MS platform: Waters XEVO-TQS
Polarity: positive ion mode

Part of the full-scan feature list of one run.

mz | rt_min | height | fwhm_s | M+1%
326.626 | 0.84 | 5.7e6 | 19 | -
510.793 | 1.95 | 5.8e6 | 28 | -
643.165 | 2.37 | 5.9e6 | 22 | -
797.935 | 2.37 | 5.7e6 | 25 | -
562.705 | 2.64 | 5.8e6 | 44 | -
686.947 | 2.79 | 5.8e6 | 28 | -
570.259 | 2.95 | 5.8e6 | 19 | -
583.829 | 3.01 | 5.9e6 | 28 | -
622.682 | 3.43 | 5.5e6 | 25 | -
598.999 | 3.53 | 6.0e6 | 28 | -
539.918 | 3.53 | 5.9e6 | 28 | -
496.390 | 3.69 | 5.9e6 | 22 | -
599.191 | 3.69 | 5.6e6 | 19 | -
528.524 | 3.85 | 5.4e6 | 38 | -
753.706 | 4.06 | 5.1e6 | 28 | -
496.518 | 4.11 | 5.1e6 | 38 | -
623.002 | 4.17 | 5.7e6 | 28 | -
606.040 | 4.38 | 5.0e6 | 28 | -
539.982 | 4.43 | 5.9e6 | 95 | -
325.921 | 4.43 | 5.4e6 | 28 | -
584.789 | 4.43 | 5.3e6 | 22 | -
666.784 | 4.64 | 5.3e6 | 13 | -
539.854 | 4.69 | 5.7e6 | 28 | -
583.829 | 4.69 | 5.7e6 | 38 | -
579.220 | 4.69 | 5.2e6 | 28 | -
534.669 | 4.75 | 5.7e6 | 57 | -
711.398 | 4.85 | 5.4e6 | 41 | -
430.329 | 4.85 | 5.1e6 | 35 | -
628.187 | 4.90 | 5.7e6 | 41 | -
564.114 | 5.06 | 5.7e6 | 32 | -
695.972 | 5.12 | 5.5e6 | 41 | -
474.178 | 5.17 | 5.8e6 | 32 | -
623.002 | 5.17 | 5.5e6 | 47 | -
667.168 | 5.22 | 5.3e6 | 19 | -
606.552 | 5.27 | 5.3e6 | 35 | -
584.661 | 5.33 | 5.9e6 | 47 | -
518.090 | 5.33 | 5.7e6 | 28 | -
518.538 | 5.33 | 5.7e6 | 44 | -
518.474 | 5.38 | 5.4e6 | 25 | -
564.242 | 5.38 | 5.1e6 | 44 | -
563.922 | 5.48 | 5.3e6 | 16 | -
387.952 | 5.48 | 5.0e6 | 19 | -
518.410 | 5.54 | 5.8e6 | 35 | -
520.010 | 5.54 | 5.4e6 | 25 | -
578.964 | 5.54 | 5.2e6 | 16 | -
489.605 | 5.59 | 5.6e6 | 38 | -
711.398 | 5.64 | 5.2e6 | 16 | -
651.998 | 5.70 | 5.9e6 | 19 | -
752.426 | 5.70 | 5.2e6 | 38 | -
516.170 | 5.75 | 5.9e6 | 63 | -
563.794 | 5.75 | 5.5e6 | 28 | -
474.114 | 5.80 | 5.6e6 | 28 | -
667.232 | 5.85 | 5.8e6 | 41 | -
326.498 | 5.85 | 5.7e6 | 38 | -
563.986 | 5.85 | 5.3e6 | 63 | -
606.168 | 5.91 | 5.9e6 | 76 | -
607.896 | 5.91 | 5.6e6 | 51 | -
798.831 | 5.91 | 5.2e6 | 41 | -
695.844 | 5.96 | 5.9e6 | 19 | -
518.474 | 5.96 | 5.8e6 | 41 | -
563.858 | 5.96 | 5.6e6 | 19 | -
516.106 | 5.96 | 5.4e6 | 32 | -
489.605 | 5.96 | 5.1e6 | 28 | -
652.190 | 6.01 | 5.7e6 | 35 | -
628.059 | 6.01 | 5.5e6 | 22 | -
696.164 | 6.12 | 5.9e6 | 60 | -
520.010 | 6.17 | 5.8e6 | 28 | -
240.522 | 6.22 | 5.9e6 | 54 | -
474.434 | 6.22 | 5.6e6 | 44 | -
667.104 | 6.28 | 5.6e6 | 25 | -
652.318 | 6.28 | 5.4e6 | 38 | -
326.369 | 6.38 | 6.0e6 | 35 | -
562.578 | 6.43 | 5.9e6 | 28 | -
606.040 | 6.49 | 5.5e6 | 16 | -
623.259 | 6.54 | 5.9e6 | 63 | -
540.046 | 6.54 | 5.8e6 | 99 | -
535.053 | 6.54 | 4.9e6 | 25 | -
606.104 | 6.59 | 5.9e6 | 19 | -
579.284 | 6.59 | 5.8e6 | 38 | -
628.187 | 6.64 | 5.8e6 | 41 | -
496.198 | 6.70 | 5.9e6 | 83 | -
562.065 | 6.70 | 5.9e6 | 51 | -
515.914 | 6.70 | 5.3e6 | 32 | -
487.813 | 6.80 | 5.7e6 | 41 | -
540.558 | 6.80 | 5.5e6 | 25 | -
608.344 | 6.80 | 5.4e6 | 19 | -
623.131 | 6.91 | 5.8e6 | 47 | -
667.168 | 6.96 | 5.7e6 | 44 | -
628.635 | 6.96 | 5.5e6 | 28 | -
652.190 | 6.96 | 5.4e6 | 52 | -
683.874 | 6.96 | 4.7e6 | 28 | -
326.369 | 7.07 | 5.7e6 | 28 | -
539.918 | 7.07 | 5.6e6 | 38 | -
563.794 | 7.12 | 5.7e6 | 19 | -
696.164 | 7.12 | 5.4e6 | 39 | -
750.314 | 7.12 | 5.2e6 | 39 | -
387.952 | 7.12 | 5.1e6 | 16 | -
621.594 | 7.17 | 5.9e6 | 74 | -
578.836 | 7.22 | 5.9e6 | 153 | -
584.085 | 7.22 | 5.6e6 | 22 | -
